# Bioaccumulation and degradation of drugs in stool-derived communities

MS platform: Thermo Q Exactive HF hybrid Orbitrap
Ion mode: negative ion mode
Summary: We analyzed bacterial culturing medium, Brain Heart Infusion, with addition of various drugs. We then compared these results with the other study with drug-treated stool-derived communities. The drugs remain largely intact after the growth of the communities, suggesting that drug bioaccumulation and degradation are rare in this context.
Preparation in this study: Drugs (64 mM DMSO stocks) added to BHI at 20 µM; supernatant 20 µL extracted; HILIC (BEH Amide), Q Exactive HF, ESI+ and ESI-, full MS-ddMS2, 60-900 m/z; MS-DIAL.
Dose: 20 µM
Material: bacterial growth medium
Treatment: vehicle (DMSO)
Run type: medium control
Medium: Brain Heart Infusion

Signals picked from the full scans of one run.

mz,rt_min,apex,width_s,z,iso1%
295.085,0.61,4.3e5,3,-,-
255.129,0.61,4.0e5,3,-,-
244.028,0.61,3.4e5,3,-,-
301.974,0.61,3.1e5,2,-,-
113.006,0.61,3.0e5,8,-,-
127.000,0.61,2.7e5,6,-,-
274.093,0.61,2.5e5,5,-,-
377.018,0.61,2.4e5,2,-,-
283.167,0.61,2.4e5,7,-,-
333.028,0.61,2.4e5,3,-,-
147.044,0.61,2.3e5,5,-,-
250.942,0.61,2.0e5,3,-,-
345.081,0.61,2.0e5,2,-,-
421.162,0.61,2.0e5,2,-,-
175.097,0.61,1.9e5,4,-,-
245.007,0.61,1.6e5,3,-,-
377.172,0.61,1.4e5,5,-,-
290.161,0.61,1.2e5,3,-,-
186.023,0.61,1.2e6,4,1,10
142.032,0.61,1.1e6,4,-,-
220.098,0.61,7.4e5,6,1,15
228.033,0.61,4.9e5,8,-,-
212.038,0.61,2.4e5,5,-,-
168.066,0.61,2.3e5,5,-,-
334.151,0.61,2.0e5,3,-,-
241.029,0.61,1.9e5,7,-,-
264.019,0.61,1.7e5,8,-,-
197.022,0.61,1.6e5,2,-,-
363.156,0.61,1.5e5,5,-,-
209.082,0.61,1.4e5,7,-,-
202.965,0.62,4.8e5,3,-,-
171.027,0.62,4.1e5,3,-,-
198.077,0.62,3.2e5,7,-,-
204.070,0.62,3.2e5,3,-,-
128.071,0.62,2.9e5,6,-,-
185.962,0.62,2.5e5,2,-,-
262.109,0.62,2.5e5,7,-,-
451.293,0.62,2.5e5,6,-,-
245.097,0.62,2.1e5,5,-,-
72.992,0.62,1.3e5,8,-,-
257.151,0.63,1.1e6,6,1,19
78.985,0.63,7.3e5,3,-,-
112.953,0.63,7.3e5,6,-,-
303.156,0.63,4.3e5,6,-,-
206.997,0.63,3.9e5,4,-,-
180.030,0.63,2.6e5,6,-,-
339.156,0.63,2.2e5,6,-,-
326.209,0.63,1.6e5,5,-,-
345.203,0.63,1.6e5,3,-,-
278.140,0.63,1.4e5,8,-,-
303.138,0.63,1.4e5,5,-,-
180.981,0.63,4.1e5,7,-,-
125.024,0.63,4.0e5,5,-,-
240.086,0.63,2.1e5,5,-,-
318.028,0.63,1.8e5,3,-,-
286.091,0.63,1.7e5,4,-,-
286.141,0.63,1.6e5,7,-,-
63.961,0.63,1.5e5,2,-,-
288.109,0.64,2.1e5,3,-,-
293.097,0.64,1.7e5,6,-,-
371.144,0.64,1.5e5,7,-,-
139.051,0.65,9.0e5,4,-,-
144.045,0.65,8.1e5,5,-,-
257.076,0.65,2.0e5,3,-,-
185.865,0.65,1.6e5,7,-,-
445.194,0.65,1.4e5,3,-,-
320.146,0.66,1.3e6,4,-,-
189.858,0.66,1.3e6,8,-,-
334.162,0.66,5.2e5,4,-,-
235.093,0.66,3.5e5,3,-,-
178.965,0.66,3.3e5,3,-,-
263.850,0.66,3.2e5,5,-,-
352.009,0.66,2.9e5,3,-,-
349.137,0.66,2.4e5,3,-,-
191.855,0.66,2.0e5,7,-,-
139.039,0.66,1.8e5,5,-,-
140.071,0.66,1.3e5,9,-,-
265.847,0.66,1.3e5,5,-,-
366.134,0.66,1.2e5,6,-,-
366.152,0.66,3.3e5,7,-,-
334.126,0.66,1.5e5,6,-,-
364.173,0.66,1.4e5,5,-,-
143.864,0.66,1.4e5,7,-,-
145.050,0.67,9.4e5,3,-,-
170.884,0.67,2.9e5,5,-,-
257.819,0.67,1.7e5,7,-,-
112.971,0.67,1.5e5,7,-,-
322.105,0.67,1.3e5,3,-,-
131.034,0.68,1.1e6,3,-,-
168.886,0.68,8.9e5,5,-,-
248.922,0.68,8.7e5,6,-,-
195.935,0.68,5.0e5,5,-,-
122.893,0.68,3.2e5,5,-,-
163.928,0.68,1.8e5,5,-,-
404.105,0.68,1.7e5,7,-,-
224.909,0.68,5.5e5,5,-,-
212.884,0.68,5.4e5,5,-,-
141.055,0.68,2.0e5,3,-,-
239.904,0.69,1.0e6,5,-,-
290.869,0.69,7.3e5,4,-,-
243.898,0.69,6.1e5,5,-,-
320.110,0.69,4.5e5,6,-,-
240.902,0.69,3.1e5,4,-,-
195.953,0.69,2.9e5,5,-,-
103.919,0.69,2.8e5,5,-,-
292.896,0.69,2.6e5,5,-,-
213.916,0.69,2.5e5,5,-,-
255.822,0.69,2.3e5,8,-,-
141.867,0.69,2.3e5,7,-,-
231.943,0.69,1.5e5,4,-,-
368.146,0.69,1.5e5,6,-,-
208.856,0.69,1.5e5,7,-,-
60.475,0.69,1.4e5,5,-,-
207.918,0.70,5.9e5,5,-,-
121.076,0.70,2.6e5,3,-,-
388.136,0.70,2.5e5,5,-,-
162.939,0.70,2.3e5,5,-,-
308.966,0.70,1.9e5,4,-,-
124.040,0.70,1.3e6,5,-,-
114.055,0.70,9.2e5,8,-,-
264.088,0.70,5.3e5,5,1,18
186.897,0.70,3.1e5,5,-,-
349.115,0.70,3.0e5,4,-,-
140.017,0.70,1.6e5,4,-,-
197.093,0.70,1.6e5,5,-,-
202.929,0.70,1.2e5,5,-,-
239.067,0.71,1.1e6,3,1,10
149.027,0.71,1.0e6,6,1,8
337.993,0.71,4.3e5,4,-,-
306.131,0.71,4.0e5,6,-,-
221.078,0.71,4.0e5,4,-,-
153.019,0.71,3.7e5,3,-,-
232.028,0.71,3.5e5,6,-,-
242.900,0.71,3.3e5,5,-,-
272.093,0.71,3.2e5,13,-,-
245.895,0.71,2.6e5,5,-,-
351.918,0.71,2.2e5,5,-,-
184.007,0.71,2.0e5,10,-,-
385.993,0.71,1.7e5,5,-,-
152.996,0.71,1.5e5,7,-,-
149.912,0.71,1.5e5,4,-,-
60.474,0.71,1.4e5,5,-,-
272.076,0.71,1.4e5,5,-,-
222.830,0.71,1.2e5,4,-,-
265.104,0.72,8.6e5,4,1,12
375.189,0.72,6.7e5,6,1,18
101.023,0.72,6.0e5,2,-,-
405.199,0.72,2.6e5,4,-,-
126.055,0.72,2.2e5,6,-,-
394.141,0.72,2.0e5,3,-,-
290.009,0.72,1.9e5,4,-,-
111.008,0.72,1.6e5,5,-,-
253.047,0.72,1.6e5,5,-,-
63.992,0.72,1.3e5,7,-,-
304.013,0.72,1.2e5,4,-,-
82.953,0.72,1.2e6,3,-,-
168.041,0.72,4.6e5,2,-,-
411.131,0.72,3.6e5,6,1,39
269.078,0.72,3.0e5,4,-,-
102.055,0.72,2.8e5,2,-,-
255.062,0.72,2.0e5,3,-,-
243.060,0.72,1.9e5,5,-,-
343.126,0.72,1.8e5,3,-,-
256.065,0.72,1.5e5,5,-,-
362.157,0.72,1.5e5,6,-,-
352.118,0.72,1.4e5,7,-,-
306.094,0.72,1.4e5,4,-,-
187.042,0.73,1.3e6,2,-,-
128.017,0.73,8.3e5,4,-,-
190.050,0.73,6.8e5,7,-,-
175.061,0.73,6.7e5,6,-,-
186.045,0.73,3.5e5,2,-,-
292.115,0.73,3.5e5,3,-,-
209.004,0.73,3.1e5,18,-,-
144.959,0.73,2.5e5,3,-,-
227.140,0.73,2.2e5,10,-,-
280.130,0.73,2.0e5,4,-,-
232.975,0.73,2.0e5,2,-,-
590.247,0.73,1.7e5,4,-,-
291.200,0.73,1.7e5,11,-,-
254.013,0.73,1.7e5,3,-,-
100.076,0.73,1.5e5,3,-,-
417.199,0.73,1.4e5,5,-,-
349.902,0.73,1.4e5,2,-,-
385.188,0.73,1.4e5,7,-,-
448.184,0.73,1.2e5,5,-,-
299.089,0.73,1.2e5,3,-,-
204.993,0.73,1.2e5,12,-,-
188.949,0.74,1.2e6,3,-,-
193.090,0.74,7.6e5,6,-,-
209.066,0.74,5.7e5,2,-,-
157.011,0.74,5.1e5,3,-,-
112.040,0.74,2.4e5,4,-,-
179.001,0.74,1.9e5,9,-,-
242.093,0.74,1.5e5,7,-,-
218.013,0.75,9.2e5,3,-,-
216.056,0.75,5.0e5,3,-,-
184.097,0.75,4.3e5,4,-,-
320.074,0.75,3.5e5,4,-,-
190.017,0.75,2.8e5,5,-,-
289.121,0.75,1.5e5,13,-,-
316.102,0.75,1.4e5,7,-,-
134.864,0.75,1.3e5,10,-,-
278.125,0.75,1.3e5,2,-,-
125.035,0.75,6.1e5,4,-,-
155.011,0.75,4.1e5,4,-,-
175.097,0.75,4.0e5,3,-,-
268.060,0.75,3.5e5,3,-,-
332.125,0.75,2.9e5,5,-,-
152.035,0.75,2.8e5,7,-,-
286.120,0.75,2.8e5,5,-,-
342.172,0.75,2.4e5,3,-,-
160.841,0.75,2.3e5,9,-,-
91.054,0.75,1.8e5,5,-,-
368.219,0.75,1.5e5,8,-,-
158.078,0.75,1.5e5,3,-,-
233.028,0.75,1.3e5,3,-,-
305.216,0.75,1.2e5,15,-,-
369.036,0.75,1.2e5,7,-,-
119.034,0.76,1.4e6,4,-,-
94.994,0.76,1.1e6,7,-,-
250.072,0.76,6.8e5,4,1,12
246.067,0.76,6.5e5,3,-,-
71.013,0.76,5.5e5,4,-,-
527.252,0.76,5.0e5,4,1,36
243.099,0.76,4.3e5,6,-,-
147.026,0.76,4.0e5,4,-,-
208.061,0.76,3.4e5,6,-,-
277.184,0.76,2.2e5,9,-,-
249.098,0.76,2.2e5,3,-,-
170.045,0.76,2.0e5,5,-,-
83.013,0.76,1.2e5,3,-,-
180.066,0.77,1.0e6,20,-,-
138.055,0.77,3.8e5,11,-,-
303.125,0.77,3.7e5,3,-,-
290.034,0.77,3.3e5,5,-,-
289.141,0.77,2.4e5,4,-,-
297.145,0.77,1.6e5,7,-,-
371.182,0.77,1.6e5,3,-,-
249.019,0.77,1.2e5,11,-,-
250.108,0.77,9.0e5,4,1,17
245.093,0.77,5.5e5,4,1,16
127.000,0.77,3.2e5,10,-,-
162.839,0.77,2.4e5,9,-,-
145.031,0.77,1.8e5,4,-,-
87.044,0.78,8.0e5,3,-,-
216.930,0.78,3.7e5,2,-,-
411.103,0.78,3.4e5,3,-,-
303.084,0.78,2.9e5,4,-,-
184.079,0.78,2.2e5,6,-,-
386.198,0.78,1.8e5,3,-,-
434.198,0.78,1.4e5,3,-,-
216.087,0.79,1.2e6,8,-,-
253.002,0.79,1.1e6,4,1,11
230.960,0.79,2.1e5,2,-,-
345.135,0.79,1.8e5,6,-,-
348.170,0.79,1.8e5,3,-,-
213.124,0.79,1.6e5,5,-,-
181.069,0.79,1.4e5,13,-,-
241.029,0.79,1.3e5,5,-,-
317.125,0.80,2.9e5,3,-,-
173.056,0.80,2.8e5,2,-,-
221.012,0.80,1.4e5,5,-,-
363.145,0.80,1.3e5,3,-,-
153.041,0.80,6.2e5,4,-,-
255.135,0.80,5.4e5,5,-,-
496.282,0.80,3.6e5,3,-,-
195.077,0.80,3.3e5,2,-,-
358.167,0.80,2.5e5,2,-,-
132.867,0.80,2.2e5,9,-,-
293.055,0.80,1.9e5,4,-,-
315.156,0.80,1.8e5,2,-,-
229.083,0.80,1.7e5,8,-,-
308.955,0.80,1.5e5,6,-,-
196.061,0.81,1.4e6,4,1,13
376.157,0.81,9.3e5,3,1,22
389.154,0.81,8.3e5,3,-,-
251.070,0.81,7.0e5,6,-,-
201.088,0.81,6.6e5,5,-,-
232.119,0.81,5.6e5,3,-,-
156.030,0.81,4.0e5,2,-,-
467.097,0.81,3.6e5,3,-,-
283.007,0.81,3.3e5,5,-,-
366.166,0.81,3.3e5,5,-,-
184.080,0.81,3.1e5,2,-,-
509.209,0.81,2.7e5,4,-,-
148.043,0.81,2.7e5,10,-,-
441.168,0.81,2.5e5,4,-,-
370.016,0.81,2.2e5,4,-,-
157.050,0.81,2.1e5,5,-,-
154.050,0.81,2.1e5,7,-,-
179.038,0.81,1.9e5,5,-,-
208.994,0.81,1.8e5,2,-,-
311.125,0.81,1.8e5,5,-,-
94.029,0.81,1.7e5,5,-,-
179.034,0.81,1.5e5,8,-,-
439.257,0.81,1.5e5,7,-,-
285.182,0.81,1.4e5,6,-,-
188.002,0.81,1.3e5,3,-,-
301.140,0.82,1.1e6,5,1,18
151.006,0.82,8.3e5,5,-,-
374.144,0.82,8.2e5,4,1,25
219.059,0.82,8.0e5,3,1,17
329.013,0.82,7.7e5,6,-,-
243.135,0.82,7.2e5,6,-,-
362.141,0.82,4.2e5,3,-,-
297.075,0.82,4.0e5,4,-,-
189.040,0.82,3.5e5,5,-,-
197.056,0.82,3.5e5,3,-,-
257.078,0.82,3.3e5,5,-,-
248.060,0.82,3.2e5,5,-,-
325.141,0.82,3.1e5,6,-,-
246.078,0.82,3.0e5,5,-,-
266.115,0.82,2.7e5,3,-,-
233.012,0.82,2.6e5,5,-,-
316.119,0.82,2.2e5,4,-,-
372.183,0.82,2.0e5,2,-,-
420.182,0.82,2.0e5,5,-,-
240.088,0.82,2.0e5,5,-,-
491.251,0.82,1.9e5,5,-,-
354.081,0.82,1.9e5,4,-,-
228.087,0.82,1.6e5,10,-,-
217.091,0.82,1.5e5,10,-,-
187.061,0.82,1.5e5,7,-,-
394.198,0.82,1.5e5,7,-,-
415.168,0.82,1.4e5,3,-,-
103.003,0.82,1.3e5,15,-,-
258.135,0.82,1.2e5,4,-,-
309.101,0.82,1.2e6,4,1,17
480.172,0.82,1.1e6,4,1,21
84.950,0.82,1.1e6,7,-,-
283.130,0.82,6.9e5,11,-,-
112.016,0.82,6.4e5,3,-,-
295.109,0.82,5.6e5,3,-,-
269.151,0.82,2.6e5,7,-,-
169.017,0.82,2.6e5,3,-,-
413.209,0.82,2.2e5,4,-,-
182.388,0.82,2.1e5,3,-,-
183.780,0.82,2.1e5,4,-,-
260.078,0.82,1.9e5,7,-,-
281.115,0.82,1.8e5,4,-,-
427.225,0.82,1.7e5,3,-,-
285.146,0.82,1.5e5,8,-,-
265.096,0.82,1.4e5,6,-,-
538.294,0.82,1.4e5,2,-,-
272.114,0.82,1.3e5,5,-,-
383.128,0.82,1.2e5,4,-,-
273.146,0.82,1.2e5,7,-,-
331.156,0.83,6.7e5,2,1,15
328.156,0.83,5.0e5,3,-,-
194.045,0.83,4.2e5,5,-,-
227.089,0.83,3.1e5,5,-,-
324.010,0.83,3.1e5,6,1,36
410.209,0.83,2.6e5,3,-,-
196.097,0.83,1.8e5,5,-,-
72.775,0.83,1.7e5,3,-,-
292.115,0.83,1.2e5,6,-,-
175.002,0.83,1.2e5,8,-,-
425.209,0.84,5.0e5,5,1,26
256.950,0.84,3.2e5,3,-,-
246.991,0.84,3.2e5,3,-,-
171.029,0.84,2.4e5,4,-,-
112.963,0.84,2.2e5,7,-,-
140.985,0.84,1.9e5,13,-,-
154.087,0.84,1.7e5,4,-,-
72.774,0.84,1.4e5,4,-,-
110.691,0.84,1.4e5,2,-,-
227.059,0.84,1.3e5,4,-,-
241.041,0.84,1.2e5,5,-,-
231.077,0.84,8.0e5,5,1,20
425.173,0.84,7.8e5,3,1,20
424.225,0.84,3.2e5,2,-,-
200.056,0.84,3.2e5,4,-,-
226.018,0.84,2.7e5,10,-,-
334.056,0.84,2.5e5,5,-,-
247.109,0.84,2.3e5,4,-,-
149.024,0.84,2.1e5,5,-,-
303.131,0.84,1.8e5,5,-,-
297.109,0.84,1.8e5,3,-,-
246.044,0.84,1.7e5,8,-,-
456.194,0.84,1.7e5,2,-,-
215.054,0.84,1.7e5,3,-,-
444.156,0.84,1.6e5,2,-,-
218.997,0.84,1.5e5,5,-,-
305.151,0.84,1.3e5,5,-,-
117.928,0.84,1.3e5,7,-,-
321.110,0.84,1.2e5,7,-,-
229.119,0.85,1.3e6,9,1,12
342.203,0.85,1.1e6,5,1,19
254.067,0.85,5.3e5,4,-,-
257.067,0.85,3.9e5,7,-,-
215.067,0.85,3.2e5,4,-,-
186.077,0.85,3.2e5,9,-,-
102.019,0.85,2.8e5,6,-,-
119.036,0.85,1.9e5,2,-,-
290.107,0.85,1.8e5,6,-,-
315.922,0.85,1.7e5,4,-,-
160.935,0.85,1.4e5,4,-,-
172.991,0.85,1.2e5,2,-,-
332.059,0.86,8.1e5,5,-,-
